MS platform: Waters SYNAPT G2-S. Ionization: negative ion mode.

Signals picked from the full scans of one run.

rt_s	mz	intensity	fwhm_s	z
140	263.022	2.7e3	4	-
140	349.058	2.0e3	4	-
140	417.173	1.6e3	8	-
140	663.188	9.7e2	7	-
140	440.990	8.8e2	5	-
140	260.113	4.5e2	5	-
140	355.137	4.2e2	4	-
140	627.081	3.8e2	12	-
141	449.105	2.4e3	4	-
141	330.063	2.2e3	3	-
141	672.097	2.1e3	3	-
141	695.122	2.0e3	3	-
141	245.432	8.9e2	14	-
141	369.115	8.8e2	5	-
141	376.142	8.8e2	11	-
141	245.175	6.8e2	12	-
141	707.085	3.2e2	6	-
141	447.090	3.0e2	9	-
142	763.112	2.4e3	4	-
142	352.141	1.8e3	4	-
142	245.514	1.6e3	11	-
142	290.106	1.5e3	6	-
142	209.081	3.9e2	12	-
142	383.133	3.5e2	6	-
143	213.076	2.6e3	4	-
143	261.043	1.2e3	5	-
143	245.381	1.0e3	17	-
143	169.087	8.9e2	4	-
143	248.021	8.7e2	16	-
143	245.395	7.5e2	8	-
143	855.155	6.0e2	11	-
143	106.042	4.8e2	13	-
143	245.657	3.0e2	11	-
145	289.038	3.9e3	11	1
145	236.059	3.9e3	8	1
145	245.450	1.6e3	9	-
145	841.141	1.4e3	6	-
145	595.124	1.4e3	8	-
145	306.100	1.1e3	21	-
145	245.406	1.0e3	6	-
145	245.425	1.0e3	9	-
145	245.366	7.2e2	9	-
145	336.110	7.1e2	5	-
145	351.127	7.1e2	6	-
145	427.068	6.4e2	8	-
145	162.024	5.5e2	9	-
145	646.185	5.5e2	12	-
145	237.080	5.3e2	9	-
145	544.945	5.2e2	9	-
145	261.134	3.9e2	8	-
145	226.017	3.6e2	17	-
146	301.139	3.0e3	3	-
146	259.028	2.2e3	5	-
146	245.570	1.1e3	11	-
146	424.162	8.5e2	4	-
146	508.055	8.0e2	7	-
146	244.007	7.6e2	11	-
146	245.156	4.9e2	12	-
146	534.988	4.4e2	14	-
146	605.032	2.9e2	19	-
146	374.125	2.9e2	8	-
147	180.066	4.1e3	3	-
147	415.158	2.9e3	4	-
147	661.173	2.5e3	3	-
147	347.132	2.1e3	6	1
147	279.017	1.4e3	5	-
147	203.128	1.2e3	5	-
147	321.154	1.0e3	13	-
147	811.130	9.4e2	4	-
147	565.116	8.9e2	4	-
147	361.112	7.6e2	8	-
147	245.586	6.8e2	10	-
147	245.324	4.6e2	21	-
147	245.311	4.5e2	12	-
147	1034.141	3.6e2	5	-
147	399.039	3.6e2	8	-
147	245.604	3.2e2	11	-
148	212.093	1.6e3	5	-
148	543.938	7.0e2	9	-
148	774.990	6.8e2	10	-
148	171.102	6.5e2	6	-
148	239.071	6.3e2	14	-
148	245.348	5.9e2	4	-
148	781.008	5.7e2	9	-
148	511.049	4.3e2	11	-
148	492.033	3.1e2	7	-
148	536.086	3.0e2	11	-
148	259.118	2.9e2	9	-
148	796.979	2.8e2	9	-
148	233.012	2.4e2	9	-
149	295.128	3.9e3	4	-
149	129.056	1.7e3	5	-
149	649.210	1.0e3	10	-
149	323.025	9.4e2	7	-
149	647.197	8.2e2	21	-
149	245.211	5.9e2	11	-
149	747.999	4.5e2	13	-
149	389.143	3.8e2	15	-
149	651.115	3.7e2	8	-
150	308.116	1.5e3	6	-
150	243.123	1.4e3	4	-
150	336.071	1.3e3	5	-
150	170.082	9.5e2	7	-
150	513.101	9.5e2	5	-
150	245.423	8.6e2	11	-
150	157.087	7.4e2	4	-
150	741.983	5.2e2	7	-
150	616.197	2.6e2	7	-
151	193.035	3.0e3	5	-
151	495.971	2.3e3	12	1
151	217.107	1.9e3	15	-
151	113.024	1.7e3	6	-
151	260.059	1.4e3	6	-
151	456.154	1.1e3	5	-
151	354.157	1.0e3	4	-
151	252.087	9.2e2	10	-
151	139.040	9.2e2	13	-
151	257.011	9.1e2	16	-
151	318.099	9.1e2	8	-
151	290.105	7.8e2	6	-
151	458.020	7.4e2	6	-
151	245.283	6.3e2	7	-
151	501.981	4.1e2	18	-
151	550.956	4.0e2	14	-
151	516.003	3.1e2	11	-
152	239.092	3.4e3	3	-
152	131.071	3.4e3	3	-
152	255.065	3.0e3	5	-
152	229.144	2.0e3	3	-
152	446.991	1.9e3	9	1
152	367.010	1.8e3	10	1
152	371.132	1.3e3	9	-
152	245.445	8.0e2	9	-
152	836.294	5.7e2	19	-
152	144.045	5.4e2	9	-
152	245.142	4.8e2	15	-
152	190.018	4.5e2	32	-
152	211.096	3.9e2	9	-
152	700.094	3.7e2	4	-
152	462.966	2.9e2	10	-
152	212.352	2.3e2	8	-
153	201.113	4.0e3	5	-
153	130.999	3.6e3	5	-
153	103.004	2.8e3	5	-
153	427.055	1.0e3	5	-
153	213.076	9.7e2	8	-
153	245.518	9.6e2	7	-
153	287.055	9.3e2	11	-
153	245.263	9.2e2	7	-
153	521.033	9.0e2	5	-
153	537.156	8.8e2	9	-
153	258.134	7.7e2	5	-
153	235.118	5.1e2	7	-
153	259.061	4.8e2	10	-
153	274.007	3.4e2	4	-
153	245.621	3.2e2	13	-
153	245.206	2.7e2	9	-
154	403.194	3.7e3	6	-
154	124.040	1.4e3	7	-
154	208.061	1.2e3	5	-
154	334.131	1.0e3	7	-
154	245.512	9.3e2	7	-
154	377.180	6.4e2	9	-
154	595.122	6.1e2	9	-
154	245.405	4.9e2	6	-
154	286.074	4.6e2	7	-
154	289.164	3.5e2	13	-
154	245.609	3.2e2	9	-
156	246.991	1.9e3	9	-
156	332.115	1.8e3	7	-
156	292.121	1.7e3	5	-
156	282.967	1.6e3	25	-
156	399.127	1.2e3	4	-
156	267.996	1.0e3	28	-
156	202.108	9.4e2	7	-
156	241.108	8.0e2	6	-
156	614.185	6.3e2	7	-
156	268.989	6.2e2	40	-
156	187.037	5.3e2	13	-
156	346.131	4.6e2	14	-
156	836.299	3.3e2	7	-
156	381.062	3.1e2	12	-
156	407.189	3.1e2	13	-
156	284.963	2.9e2	10	-
157	294.097	1.4e3	5	-
157	285.170	1.4e3	3	-
157	419.189	1.4e3	7	-
157	317.121	1.3e3	7	-
157	289.081	1.3e3	5	-
157	681.123	9.2e2	9	-
157	387.126	6.9e2	3	-
157	550.961	5.5e2	7	-
157	328.963	5.1e2	14	-
157	398.028	3.5e2	5	-
158	335.123	2.4e3	6	-
158	263.113	1.3e3	4	-
158	349.147	1.2e3	4	-
158	337.147	9.5e2	7	-
158	428.041	5.1e2	14	-
158	209.081	3.9e2	7	-
158	245.360	3.4e2	7	-
158	470.999	3.0e2	8	-
158	229.018	2.8e2	10	-
159	252.050	3.8e3	3	-
159	275.103	3.3e3	4	-
159	461.105	2.7e3	5	1
159	201.113	2.0e3	5	-
159	253.050	2.0e3	9	-
159	107.050	1.9e3	3	-
159	151.040	1.3e3	6	-
159	436.220	1.2e3	4	-
159	387.091	7.6e2	5	-
159	343.137	5.9e2	6	-
159	413.142	5.9e2	12	-
159	245.455	3.1e2	11	-
159	499.085	2.8e2	12	-
160	378.155	1.4e3	6	-
160	264.090	1.4e3	8	-
160	309.099	1.4e3	4	-
160	400.166	1.2e3	6	-
160	431.188	1.1e3	5	-
160	199.097	8.2e2	11	-
160	205.007	5.3e2	11	-
160	367.048	4.0e2	12	-
160	352.141	3.2e2	6	-
161	397.147	3.0e3	4	-
161	419.131	1.2e3	6	-
161	141.055	8.4e2	3	-
161	525.156	6.6e2	4	-
161	565.114	6.0e2	7	-
161	290.102	5.4e2	11	-
161	283.118	4.8e2	19	-
161	456.061	4.5e2	4	-
161	453.102	4.1e2	5	-
161	269.044	2.8e2	5	-
162	215.092	3.1e3	5	-
162	333.153	2.1e3	5	-
162	171.102	1.7e3	4	-
162	245.139	1.0e3	5	-
162	911.181	9.5e2	4	-
162	609.175	9.5e2	3	-
162	181.086	8.2e2	5	-
162	187.097	8.1e2	7	-
162	534.990	5.6e2	17	-
162	364.959	2.8e2	13	-
162	331.174	2.6e2	6	-
163	129.055	2.7e3	4	-
163	355.101	2.6e3	4	1
163	590.276	1.1e3	23	-
163	315.071	6.8e2	4	-
163	273.170	5.1e2	9	-
163	625.135	3.2e2	12	-
164	371.132	3.6e3	5	1
164	306.136	3.4e3	6	-
164	164.071	1.5e3	8	-
164	477.173	1.4e3	7	-
164	231.123	1.1e3	5	-
164	541.079	4.9e2	5	-
164	357.117	4.9e2	12	-
164	301.037	4.2e2	13	-
165	113.024	4.2e3	6	-
165	488.153	3.9e3	4	-
165	334.131	3.5e3	5	1
165	175.025	3.5e3	10	-
165	549.157	3.1e3	5	-
165	418.205	2.1e3	5	-
165	320.115	1.7e3	8	-
165	385.109	1.4e3	5	-
165	301.123	1.0e3	6	-
165	264.123	9.2e2	7	-
165	162.023	8.3e2	7	-
165	309.141	8.1e2	9	-
165	282.133	6.6e2	10	-
165	287.023	2.4e2	11	-
167	111.081	2.2e3	6	-
167	341.121	2.0e3	5	-
167	266.102	1.9e3	5	-
167	256.118	1.4e3	8	-
167	130.998	9.9e2	7	-
167	135.045	9.8e2	6	-
167	441.172	8.8e2	6	-
167	429.210	8.0e2	8	-
167	215.128	4.6e2	10	-
167	329.121	3.8e2	9	-
167	591.280	3.7e2	26	-
167	197.081	3.3e2	19	-
167	540.199	2.6e2	10	-
168	479.115	3.7e3	4	-
168	307.138	3.2e3	5	-
168	359.132	3.0e3	8	-
168	378.156	3.0e3	5	1
168	253.035	2.2e3	9	1
168	216.028	1.3e3	4	-
168	192.066	1.0e3	5	-
168	216.124	8.9e2	5	-
168	137.024	8.2e2	6	-
168	100.004	8.2e2	3	-
169	369.115	1.6e3	4	-
169	455.091	1.4e3	4	-
169	121.029	1.0e3	6	-
169	124.048	4.4e2	46	-
169	381.117	3.1e2	10	-
169	329.159	2.8e2	5	-
170	348.144	4.2e3	5	-
170	392.135	1.5e3	6	-
170	195.066	1.5e3	4	-
170	405.174	1.4e3	4	1
170	261.133	1.3e3	9	-
170	429.173	7.3e2	4	-
170	136.040	5.5e2	5	-
170	461.069	4.6e2	5	-
170	833.277	3.0e2	10	-
171	488.152	3.4e3	4	1
171	255.065	1.5e3	4	-
171	285.133	6.6e2	16	-
171	254.103	6.3e2	4	-
171	262.110	4.9e2	4	-
171	269.138	4.1e2	13	-
171	330.100	3.4e2	20	-
171	267.123	2.7e2	13	-
172	121.066	3.7e3	4	-
172	243.123	2.6e3	6	-
172	202.108	2.2e3	3	-
172	295.128	1.7e3	5	-
172	244.119	1.3e3	4	-
172	233.043	1.1e3	4	-
172	295.011	1.0e3	3	-
172	307.175	9.4e2	12	-
172	191.019	9.3e2	25	-
172	204.068	9.2e2	5	-
172	167.035	9.0e2	6	-
172	377.142	8.3e2	5	-
172	241.107	8.2e2	13	-
172	445.203	7.3e2	8	-
172	377.172	6.7e2	6	-
172	395.132	6.5e2	8	-
172	255.123	6.5e2	14	-
172	281.138	6.2e2	6	-
172	304.122	5.5e2	6	-
172	428.134	5.3e2	4	-
172	447.090	5.3e2	5	-
172	262.009	5.0e2	12	-
172	358.196	4.3e2	8	-
172	350.149	3.7e2	5	-
172	411.129	3.4e2	5	-
172	178.050	3.3e2	22	-
172	362.159	2.7e2	18	-
173	373.148	3.0e3	4	-
173	263.149	2.4e3	4	-
173	257.102	1.7e3	3	-
173	213.113	1.6e3	4	-
173	417.173	1.5e3	10	1
173	227.128	1.5e3	4	-
173	251.102	1.2e3	5	-
173	245.138	1.0e3	5	-
173	259.118	9.9e2	4	-
173	339.032	6.3e2	6	-
173	374.158	5.6e2	12	-
173	443.188	5.4e2	17	-
173	333.189	5.4e2	9	-
173	318.100	4.4e2	11	-
173	249.008	4.2e2	4	-
173	459.089	4.1e2	6	-
173	248.009	4.0e2	10	-
173	326.158	3.5e2	4	-
173	279.086	3.5e2	5	-
173	317.158	3.4e2	13	-
173	367.045	3.3e2	11	-
173	340.185	2.8e2	5	-
173	226.110	2.5e2	12	-
174	419.188	2.0e3	4	-
174	283.153	1.5e3	4	-
174	547.138	1.4e3	6	-
174	313.091	1.4e3	4	-
174	252.086	1.2e3	3	-
174	367.140	7.4e2	5	-
174	404.169	6.1e2	7	-
174	326.170	3.5e2	7	-
174	290.104	2.9e2	7	-
174	399.036	2.7e2	8	-
175	319.137	4.2e3	5	1
175	392.185	4.2e3	4	-
175	277.127	3.1e3	7	-
175	229.107	1.7e3	6	-
175	385.111	1.4e3	5	-
175	223.060	1.4e3	5	-
175	185.118	1.0e3	6	-
175	247.016	1.0e3	7	-
175	292.121	8.0e2	7	-
175	273.170	7.8e2	5	-
175	237.078	6.8e2	20	-
175	309.145	3.9e2	9	-
175	389.178	3.5e2	24	-
176	194.082	4.1e3	4	-
176	335.168	2.4e3	6	-
176	435.220	1.4e3	6	-
176	111.008	5.8e2	29	-
176	179.034	3.5e2	10	-
176	296.008	2.4e2	20	-
178	113.024	4.4e3	5	-
